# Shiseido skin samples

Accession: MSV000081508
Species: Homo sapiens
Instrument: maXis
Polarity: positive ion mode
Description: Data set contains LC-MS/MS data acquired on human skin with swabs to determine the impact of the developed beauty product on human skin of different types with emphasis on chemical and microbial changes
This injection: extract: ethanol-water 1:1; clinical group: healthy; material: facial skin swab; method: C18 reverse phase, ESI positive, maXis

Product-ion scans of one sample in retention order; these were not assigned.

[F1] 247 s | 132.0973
Ion m/z | intensity
----- | -----
86.104 | 30.7
113.964 | 18.2
132.100 | 100.0

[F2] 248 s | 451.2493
Ion m/z | intensity
----- | -----
251.119 | 73.5
270.103 | 48.8
325.133 | 59.0
345.883 | 48.3
375.170 | 52.2
376.867 | 86.0
385.878 | 53.6
438.366 | 50.7
449.251 | 100.0
449.309 | 56.6

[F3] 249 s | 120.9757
Ion m/z | intensity
----- | -----
84.959 | 100.0
85.001 | 6.4
85.962 | 26.0
102.995 | 13.2
103.940 | 16.3

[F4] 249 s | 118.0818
Ion m/z | intensity
----- | -----
100.998 | 8.5
118.085 | 100.0

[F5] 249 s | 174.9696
Ion m/z | intensity
----- | -----
110.106 | 14.4
149.010 | 11.6
150.989 | 6.8
172.028 | 16.6
174.972 | 100.0

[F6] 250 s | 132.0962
Ion m/z | intensity
----- | -----
86.095 | 21.5
113.964 | 25.5
114.099 | 2.5
116.004 | 10.3
132.100 | 100.0

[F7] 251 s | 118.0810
Ion m/z | intensity
----- | -----
100.029 | 100.0

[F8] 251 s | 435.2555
Ion m/z | intensity
----- | -----
159.147 | 31.7
207.069 | 30.2
245.095 | 38.1
259.085 | 31.7
261.069 | 32.1
320.155 | 27.5
377.186 | 36.2
392.255 | 30.2
397.355 | 30.9
433.258 | 100.0

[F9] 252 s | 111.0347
Ion m/z | intensity
----- | -----
86.999 | 100.0
88.029 | 100.0
91.027 | 92.7
99.012 | 91.8

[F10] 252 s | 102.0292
Ion m/z | intensity
----- | -----
84.958 | 100.0
90.018 | 7.0

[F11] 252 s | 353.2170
Ion m/z | intensity
----- | -----
90.980 | 80.8
101.102 | 91.6
107.093 | 89.1
123.042 | 80.8
173.100 | 80.8
272.885 | 85.0
293.179 | 74.1
308.908 | 100.0
317.122 | 61.7
326.915 | 99.1

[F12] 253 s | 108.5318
Ion m/z | intensity
----- | -----
87.002 | 30.4
89.505 | 24.6
90.525 | 48.0
96.007 | 30.2
97.513 | 25.3
98.512 | 50.8
99.530 | 100.0
101.011 | 23.2

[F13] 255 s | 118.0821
Ion m/z | intensity
----- | -----
95.029 | 83.6
106.535 | 100.0

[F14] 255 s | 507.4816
Ion m/z | intensity
----- | -----
155.105 | 20.1
193.052 | 17.3
195.103 | 17.9
262.137 | 18.2
287.095 | 16.8
421.765 | 17.5
483.016 | 17.3
484.302 | 16.4
489.284 | 23.1
498.491 | 100.0

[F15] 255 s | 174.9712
Ion m/z | intensity
----- | -----
130.031 | 15.8
150.022 | 10.5
174.972 | 100.0

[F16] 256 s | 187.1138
Ion m/z | intensity
----- | -----
168.994 | 100.0
170.962 | 52.2

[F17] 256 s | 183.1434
Ion m/z | intensity
----- | -----
89.941 | 57.4
98.101 | 45.4
111.116 | 89.1
112.118 | 63.9
138.131 | 100.0
139.121 | 42.1
140.091 | 56.3
156.135 | 49.7
165.136 | 92.9
166.044 | 69.9

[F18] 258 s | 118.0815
Ion m/z | intensity
----- | -----
89.078 | 15.5
118.085 | 100.0

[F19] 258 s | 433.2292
Ion m/z | intensity
----- | -----
153.086 | 53.1
227.129 | 100.0
245.142 | 64.1
246.135 | 63.6
292.900 | 63.6
368.874 | 49.5
377.203 | 56.2
415.000 | 57.3
415.235 | 71.9
431.255 | 56.8

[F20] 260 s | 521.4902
Ion m/z | intensity
----- | -----
103.074 | 26.7
177.988 | 27.4
306.871 | 28.9
358.120 | 29.4
498.512 | 36.0
504.686 | 27.7
507.504 | 100.0
511.319 | 28.2
519.298 | 64.2
519.341 | 57.1

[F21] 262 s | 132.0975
Ion m/z | intensity
----- | -----
113.964 | 37.0
132.098 | 100.0

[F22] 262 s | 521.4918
Ion m/z | intensity
----- | -----
209.096 | 25.7
418.222 | 25.5
431.740 | 30.7
431.947 | 23.6
442.476 | 28.2
458.268 | 31.8
498.490 | 100.0
507.496 | 44.1
516.501 | 30.4
519.329 | 95.0

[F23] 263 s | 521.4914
Ion m/z | intensity
----- | -----
342.892 | 32.7
444.854 | 30.0
451.494 | 36.7
488.343 | 30.6
498.493 | 100.0
507.496 | 55.3
508.512 | 30.9
519.007 | 38.7
519.292 | 67.8
519.329 | 95.3

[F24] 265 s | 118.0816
Ion m/z | intensity
----- | -----
95.028 | 81.1
100.022 | 100.0

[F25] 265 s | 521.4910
Ion m/z | intensity
----- | -----
87.041 | 14.0
149.094 | 27.4
179.078 | 13.7
233.115 | 13.2
289.209 | 14.7
359.113 | 15.8
422.180 | 13.4
498.492 | 38.9
507.494 | 100.0
519.327 | 50.8

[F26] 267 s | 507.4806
Ion m/z | intensity
----- | -----
150.966 | 47.3
245.084 | 54.7
321.922 | 49.8
404.817 | 51.7
409.214 | 51.2
437.853 | 56.2
468.215 | 46.8
481.488 | 59.1
498.534 | 46.8
505.317 | 100.0

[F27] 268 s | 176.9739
Ion m/z | intensity
----- | -----
158.973 | 100.0
174.216 | 20.4

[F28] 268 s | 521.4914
Ion m/z | intensity
----- | -----
131.068 | 50.3
155.123 | 52.8
301.906 | 51.3
487.935 | 48.7
498.495 | 49.2
499.585 | 48.7
502.984 | 51.3
507.497 | 78.8
519.259 | 64.3
519.328 | 100.0

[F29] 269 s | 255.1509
Ion m/z | intensity
----- | -----
149.133 | 12.9
192.148 | 11.8
193.156 | 14.8
195.135 | 100.0
196.134 | 10.8
218.914 | 11.1
233.116 | 13.7
237.089 | 12.4
237.146 | 17.2
252.944 | 13.7

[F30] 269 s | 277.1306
Ion m/z | intensity
----- | -----
135.087 | 58.1
173.053 | 55.6
201.043 | 25.0
219.056 | 100.0
223.074 | 35.6
230.928 | 47.5
240.124 | 28.1
257.100 | 58.1
262.102 | 33.7
266.943 | 29.4

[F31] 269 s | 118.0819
Ion m/z | intensity
----- | -----
118.035 | 10.0
118.058 | 17.6
118.086 | 100.0

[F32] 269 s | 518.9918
Ion m/z | intensity
----- | -----
139.075 | 22.5
257.910 | 21.0
388.882 | 25.6
396.906 | 25.2
433.938 | 21.0
447.759 | 25.2
498.506 | 23.5
499.495 | 25.4
507.500 | 100.0
517.302 | 31.2

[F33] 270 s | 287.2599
Ion m/z | intensity
----- | -----
85.060 | 3.9
199.098 | 3.9
226.215 | 100.0
227.215 | 16.4
261.138 | 4.0
265.893 | 3.8
270.239 | 13.7
271.050 | 4.1
271.237 | 3.3
271.256 | 4.4

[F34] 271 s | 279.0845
Ion m/z | intensity
----- | -----
101.067 | 70.8
167.104 | 63.3
173.016 | 70.8
178.036 | 76.7
184.028 | 65.8
201.072 | 74.1
212.915 | 100.0
219.053 | 80.0
242.910 | 91.6
251.094 | 74.1

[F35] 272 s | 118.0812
Ion m/z | intensity
----- | -----
93.162 | 2.6
100.023 | 10.2
118.084 | 100.0

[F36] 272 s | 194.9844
Ion m/z | intensity
----- | -----
140.956 | 19.8
151.092 | 26.0
157.961 | 19.2
176.980 | 100.0

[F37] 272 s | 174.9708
Ion m/z | intensity
----- | -----
125.000 | 38.9
148.049 | 27.0
156.958 | 19.2
173.025 | 29.1
174.973 | 100.0

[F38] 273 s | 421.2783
Ion m/z | intensity
----- | -----
90.977 | 43.5
107.084 | 55.9
247.163 | 58.1
249.144 | 45.1
333.817 | 55.9
389.225 | 47.3
403.279 | 50.0
419.206 | 43.0
419.247 | 39.8
419.277 | 100.0

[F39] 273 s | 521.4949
Ion m/z | intensity
----- | -----
121.102 | 37.8
225.109 | 29.5
386.360 | 36.7
472.883 | 30.7
489.476 | 29.8
499.477 | 32.4
507.504 | 100.0
516.511 | 35.3
519.291 | 75.6
519.332 | 63.9

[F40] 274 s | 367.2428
Ion m/z | intensity
----- | -----
91.057 | 62.9
159.105 | 72.4
226.211 | 75.3
255.856 | 74.3
257.068 | 69.5
294.836 | 100.0
305.254 | 77.1
305.272 | 81.0
348.148 | 97.1
365.283 | 69.5

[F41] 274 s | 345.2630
Ion m/z | intensity
----- | -----
226.216 | 100.0
227.219 | 14.6

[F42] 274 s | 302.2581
Ion m/z | intensity
----- | -----
185.079 | 22.9
202.952 | 23.6
226.215 | 38.4
264.234 | 30.1
266.250 | 100.0
267.229 | 25.0
267.252 | 38.6
284.256 | 40.5
291.906 | 23.4
294.909 | 19.4

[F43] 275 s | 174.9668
Ion m/z | intensity
----- | -----
92.043 | 79.0
133.102 | 95.8
151.932 | 45.4
154.955 | 100.0
156.978 | 73.9

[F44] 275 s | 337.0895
Ion m/z | intensity
----- | -----
146.060 | 61.8
159.106 | 65.7
215.887 | 76.3
217.123 | 73.3
227.107 | 67.2
251.910 | 100.0
269.077 | 64.9
291.154 | 54.2
308.142 | 58.0
319.171 | 87.8

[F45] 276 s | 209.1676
Ion m/z | intensity
----- | -----
85.115 | 57.1
113.059 | 45.3
127.093 | 49.7
144.105 | 100.0
158.092 | 45.3
181.008 | 47.2
186.934 | 42.8
190.101 | 93.2
191.102 | 55.3
207.146 | 75.8

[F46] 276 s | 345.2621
Ion m/z | intensity
----- | -----
113.061 | 7.3
120.063 | 6.7
155.105 | 8.5
222.072 | 5.5
226.215 | 100.0
227.215 | 10.9
228.216 | 5.3
288.170 | 7.6
308.907 | 5.2
343.172 | 6.1

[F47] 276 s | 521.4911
Ion m/z | intensity
----- | -----
218.205 | 23.9
375.217 | 21.4
498.491 | 100.0
501.331 | 22.6
502.344 | 23.9
507.498 | 70.4
511.035 | 22.6
516.496 | 21.4
519.282 | 23.3
519.332 | 58.2

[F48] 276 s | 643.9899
Ion m/z | intensity
----- | -----
159.150 | 66.6
264.066 | 63.9
277.052 | 61.1
385.855 | 100.0
429.504 | 66.6
445.275 | 61.1
509.335 | 66.6
532.773 | 79.2
581.910 | 70.8
619.811 | 72.9

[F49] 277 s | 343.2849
Ion m/z | intensity
----- | -----
240.232 | 100.0
241.236 | 14.3
242.239 | 2.9

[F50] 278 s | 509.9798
Ion m/z | intensity
----- | -----
153.094 | 19.2
246.916 | 20.0
353.214 | 23.5
366.799 | 20.5
395.448 | 22.7
489.822 | 21.9
498.483 | 23.1
498.686 | 20.5
507.284 | 19.2
507.501 | 100.0

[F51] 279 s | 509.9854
Ion m/z | intensity
----- | -----
103.074 | 48.1
267.190 | 27.7
323.947 | 27.7
404.297 | 28.7
453.957 | 30.9
456.201 | 30.3
461.007 | 27.9
498.490 | 100.0
507.286 | 52.6
507.498 | 87.7

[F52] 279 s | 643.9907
Ion m/z | intensity
----- | -----
178.119 | 78.8
187.043 | 100.0
346.164 | 83.1
429.223 | 66.9
486.970 | 71.2
499.316 | 84.7
520.794 | 93.2
528.318 | 86.4
576.265 | 75.4
640.979 | 75.4

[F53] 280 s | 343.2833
Ion m/z | intensity
----- | -----
240.232 | 100.0
241.234 | 19.2

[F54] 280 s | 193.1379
Ion m/z | intensity
----- | -----
82.062 | 31.9
83.072 | 100.0
107.079 | 24.7
110.094 | 21.6
121.101 | 36.0
135.041 | 37.6
138.128 | 33.3
174.974 | 34.5
176.978 | 60.7
187.072 | 28.8

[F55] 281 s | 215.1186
Ion m/z | intensity
----- | -----
105.055 | 100.0
106.058 | 16.5
106.117 | 3.6
149.938 | 16.2
174.947 | 19.2
174.972 | 12.2
211.991 | 9.7
212.866 | 3.1

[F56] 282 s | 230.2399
Ion m/z | intensity
----- | -----
138.126 | 100.0
182.885 | 81.0
188.970 | 81.0
222.083 | 91.7

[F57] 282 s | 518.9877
Ion m/z | intensity
----- | -----
87.041 | 38.0
180.103 | 56.8
306.901 | 35.4
387.678 | 40.6
445.153 | 46.1
498.494 | 87.1
503.199 | 36.9
507.503 | 100.0
516.326 | 40.2
517.311 | 63.8

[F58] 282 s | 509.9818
Ion m/z | intensity
----- | -----
230.929 | 17.5
263.877 | 18.9
300.893 | 19.5
350.706 | 18.9
400.821 | 20.2
432.821 | 21.1
498.492 | 32.9
506.834 | 20.4
507.498 | 100.0
508.005 | 28.9

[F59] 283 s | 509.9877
Ion m/z | intensity
----- | -----
235.087 | 33.7
273.065 | 42.7
299.237 | 25.7
348.859 | 28.1
371.091 | 33.5
460.491 | 33.0
498.497 | 54.8
498.990 | 38.4
507.304 | 27.7
507.489 | 100.0

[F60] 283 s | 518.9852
Ion m/z | intensity
----- | -----
235.148 | 54.1
316.151 | 56.5
372.796 | 52.6
374.807 | 61.7
397.835 | 51.7
403.219 | 57.4
498.487 | 100.0
503.560 | 57.4
507.496 | 69.4
517.302 | 60.8

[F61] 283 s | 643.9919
Ion m/z | intensity
----- | -----
121.091 | 69.6
177.192 | 78.3
190.044 | 79.0
213.175 | 87.0
427.087 | 79.7
469.891 | 73.2
481.200 | 79.7
572.718 | 100.0
641.323 | 77.6
642.442 | 88.4

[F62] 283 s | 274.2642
Ion m/z | intensity
----- | -----
126.980 | 86.0
134.067 | 55.1
172.028 | 61.0
208.894 | 55.1
211.061 | 82.3
234.953 | 100.0
239.033 | 47.0
252.923 | 62.5
254.231 | 56.6
256.263 | 87.4

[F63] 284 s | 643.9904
Ion m/z | intensity
----- | -----
133.088 | 75.2
217.120 | 68.4
283.062 | 97.5
311.088 | 71.8
369.260 | 65.8
387.189 | 100.0
485.945 | 86.3
521.245 | 73.5
545.316 | 83.8
642.385 | 87.2

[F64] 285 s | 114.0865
Ion m/z | intensity
----- | -----
85.197 | 100.0

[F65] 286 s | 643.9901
Ion m/z | intensity
----- | -----
133.086 | 77.3
187.078 | 79.9
227.151 | 89.1
266.008 | 83.2
389.347 | 88.3
453.261 | 76.5
469.030 | 76.5
504.313 | 90.8
528.272 | 100.0
578.794 | 87.4

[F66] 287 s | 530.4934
Ion m/z | intensity
----- | -----
99.040 | 32.4
127.088 | 34.0
148.104 | 29.6
282.913 | 32.4
293.136 | 28.3
329.972 | 31.1
396.489 | 29.2
431.229 | 34.0
451.955 | 34.3
498.498 | 100.0

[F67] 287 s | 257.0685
Ion m/z | intensity
----- | -----
81.067 | 67.2
99.977 | 100.0
168.852 | 53.5
168.977 | 89.7
193.050 | 71.5
221.040 | 31.0
223.148 | 68.1
226.108 | 86.2
240.907 | 90.6
248.929 | 35.4

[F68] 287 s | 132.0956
Ion m/z | intensity
----- | -----
86.096 | 85.7
88.945 | 8.5
113.928 | 35.9
113.961 | 100.0

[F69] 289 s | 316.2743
Ion m/z | intensity
----- | -----
197.190 | 10.1
250.247 | 13.5
251.254 | 14.4
254.913 | 7.4
272.866 | 7.7
280.264 | 100.0
281.260 | 15.6
283.019 | 7.5
298.271 | 23.0
299.164 | 9.2

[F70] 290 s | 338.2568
Ion m/z | intensity
----- | -----
151.073 | 56.0
206.926 | 36.6
227.077 | 39.4
288.163 | 41.7
306.923 | 82.8
320.886 | 37.1
324.214 | 49.1
336.234 | 100.0
336.270 | 29.1
336.289 | 29.7

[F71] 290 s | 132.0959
Ion m/z | intensity
----- | -----
87.097 | 40.8
113.964 | 100.0
124.973 | 3.5

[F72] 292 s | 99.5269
Ion m/z | intensity
----- | -----
88.005 | 22.8
88.022 | 56.2
89.075 | 8.8
97.026 | 100.0

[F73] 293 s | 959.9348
Ion m/z | intensity
----- | -----
292.098 | 64.4
316.675 | 100.0
375.274 | 60.0
482.038 | 83.0
679.218 | 91.1
725.063 | 86.7
891.798 | 77.0
917.429 | 67.4
925.935 | 62.9
944.629 | 74.8

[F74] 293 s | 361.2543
Ion m/z | intensity
----- | -----
221.112 | 15.4
226.219 | 100.0
227.219 | 19.6
269.094 | 7.2
297.106 | 7.8
335.409 | 12.4
336.868 | 12.2
348.908 | 15.2
350.971 | 12.1
359.216 | 14.3

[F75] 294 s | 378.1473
Ion m/z | intensity
----- | -----
113.090 | 54.6
150.024 | 48.9
192.003 | 56.3
203.152 | 44.5
257.848 | 45.4
278.940 | 39.7
290.907 | 37.1
360.153 | 100.0
361.975 | 37.5
362.154 | 38.4

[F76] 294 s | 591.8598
Ion m/z | intensity
----- | -----
87.080 | 63.8
133.083 | 81.4
145.172 | 69.7
147.101 | 93.6
175.088 | 100.0
177.111 | 92.0
210.113 | 63.3
378.179 | 59.6
549.145 | 70.7
558.610 | 67.6

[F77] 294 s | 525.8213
Ion m/z | intensity
----- | -----
107.047 | 60.1
131.104 | 84.8
151.107 | 60.1
171.176 | 62.6
409.157 | 70.9
461.254 | 64.6
464.754 | 62.0
498.814 | 65.8
523.294 | 100.0
523.345 | 65.2

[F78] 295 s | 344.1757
Ion m/z | intensity
----- | -----
125.096 | 18.7
162.018 | 100.0
240.228 | 51.5
269.952 | 20.0
286.876 | 21.3
286.908 | 19.2
291.006 | 19.8
326.919 | 18.3
333.208 | 23.0
342.271 | 30.0

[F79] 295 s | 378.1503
Ion m/z | intensity
----- | -----
85.066 | 21.2
105.070 | 14.0
243.069 | 13.4
260.907 | 19.9
300.899 | 18.9
313.056 | 14.0
342.099 | 16.5
357.910 | 15.6
360.151 | 100.0
362.153 | 12.2

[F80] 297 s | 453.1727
Ion m/z | intensity
----- | -----
281.934 | 100.0
317.111 | 89.8
333.842 | 78.7
360.151 | 81.5
360.875 | 79.6
386.886 | 82.4
400.298 | 86.1
420.314 | 83.4
442.365 | 81.5
451.226 | 96.3

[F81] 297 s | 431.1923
Ion m/z | intensity
----- | -----
133.062 | 100.0
244.994 | 14.9
249.087 | 15.7
278.069 | 15.4
297.130 | 48.7
297.172 | 15.5
298.147 | 15.2
298.274 | 13.7
302.863 | 16.4
429.282 | 26.5

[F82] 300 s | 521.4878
Ion m/z | intensity
----- | -----
89.060 | 27.5
133.087 | 62.0
171.117 | 28.5
219.054 | 27.8
305.842 | 38.8
467.822 | 28.8
498.491 | 43.7
507.494 | 49.1
519.284 | 40.6
519.329 | 100.0

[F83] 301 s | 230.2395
Ion m/z | intensity
----- | -----
163.903 | 88.5
187.082 | 100.0
191.958 | 68.9
192.939 | 91.8
209.965 | 45.9
211.023 | 60.6
211.993 | 45.1
213.238 | 62.3
217.129 | 55.7
224.993 | 58.2

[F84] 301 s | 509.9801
Ion m/z | intensity
----- | -----
89.057 | 38.4
131.077 | 23.9
150.969 | 25.0
369.375 | 23.7
455.203 | 23.7
458.234 | 26.8
473.147 | 30.0
498.494 | 36.6
507.499 | 100.0
507.979 | 29.0

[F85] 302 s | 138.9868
Ion m/z | intensity
----- | -----
84.959 | 33.9
102.970 | 100.0
117.932 | 17.9

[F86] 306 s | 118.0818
Ion m/z | intensity
----- | -----
95.732 | 100.0

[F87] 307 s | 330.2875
Ion m/z | intensity
----- | -----
173.010 | 19.4
183.019 | 27.8
192.939 | 19.7
212.209 | 26.1
269.918 | 23.6
286.164 | 20.8
294.278 | 100.0
301.106 | 21.4
312.289 | 35.1
312.909 | 38.2

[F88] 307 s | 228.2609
Ion m/z | intensity
----- | -----
133.105 | 100.0
173.933 | 85.9
201.027 | 73.9
210.150 | 58.7
218.065 | 92.4

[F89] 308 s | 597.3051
Ion m/z | intensity
----- | -----
89.056 | 72.6
115.075 | 37.2
133.084 | 100.0
155.094 | 37.2
159.099 | 40.9
451.276 | 53.9
467.040 | 37.2
571.752 | 36.0
595.311 | 43.1
595.352 | 46.8

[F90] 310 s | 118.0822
Ion m/z | intensity
----- | -----
118.037 | 35.5
118.085 | 100.0

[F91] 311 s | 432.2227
Ion m/z | intensity
----- | -----
119.085 | 100.0
133.067 | 24.8
135.081 | 16.8
136.083 | 9.1
281.143 | 17.4
297.140 | 11.2
397.201 | 11.7
415.216 | 80.8
416.217 | 16.8
417.220 | 11.1

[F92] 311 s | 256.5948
Ion m/z | intensity
----- | -----
128.985 | 37.4
135.078 | 100.0
169.050 | 80.7
178.058 | 35.1
203.024 | 39.4
221.031 | 21.0
227.079 | 32.1
229.048 | 19.7
245.094 | 28.9
254.098 | 65.2

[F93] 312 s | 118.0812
Ion m/z | intensity
----- | -----
100.020 | 100.0

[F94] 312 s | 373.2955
Ion m/z | intensity
----- | -----
187.092 | 19.0
223.978 | 16.4
226.114 | 14.9
254.247 | 100.0
263.087 | 17.3
268.260 | 23.2
270.265 | 16.4
270.822 | 15.6
327.888 | 16.6
371.204 | 15.2

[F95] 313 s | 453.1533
Ion m/z | intensity
----- | -----
177.129 | 80.5
189.106 | 65.1
268.262 | 74.8
281.195 | 69.9
318.306 | 76.4
358.373 | 81.3
401.146 | 100.0
412.258 | 91.9
417.807 | 73.1
434.835 | 82.9

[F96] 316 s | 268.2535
Ion m/z | intensity
----- | -----
109.099 | 38.1
117.085 | 59.7
155.986 | 15.7
213.105 | 100.0
225.114 | 50.7
258.318 | 64.9

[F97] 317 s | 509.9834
Ion m/z | intensity
----- | -----
91.061 | 31.4
103.070 | 30.6
240.093 | 30.4
352.228 | 26.6
376.816 | 35.4
459.777 | 27.1
491.021 | 27.1
498.491 | 100.0
507.488 | 47.3
507.993 | 29.6

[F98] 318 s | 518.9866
Ion m/z | intensity
----- | -----
117.089 | 67.9
134.090 | 38.0
203.107 | 41.3
233.131 | 36.4
411.940 | 39.4
428.007 | 40.0
451.493 | 36.1
498.488 | 100.0
507.507 | 82.0
517.310 | 38.7

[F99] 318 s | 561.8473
Ion m/z | intensity
----- | -----
124.083 | 61.6
132.098 | 59.1
177.110 | 100.0
248.140 | 52.5
256.093 | 53.5
267.023 | 56.1
379.854 | 65.1
392.200 | 51.5
435.247 | 75.3
559.321 | 75.7

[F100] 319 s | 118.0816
Ion m/z | intensity
----- | -----
100.023 | 100.0
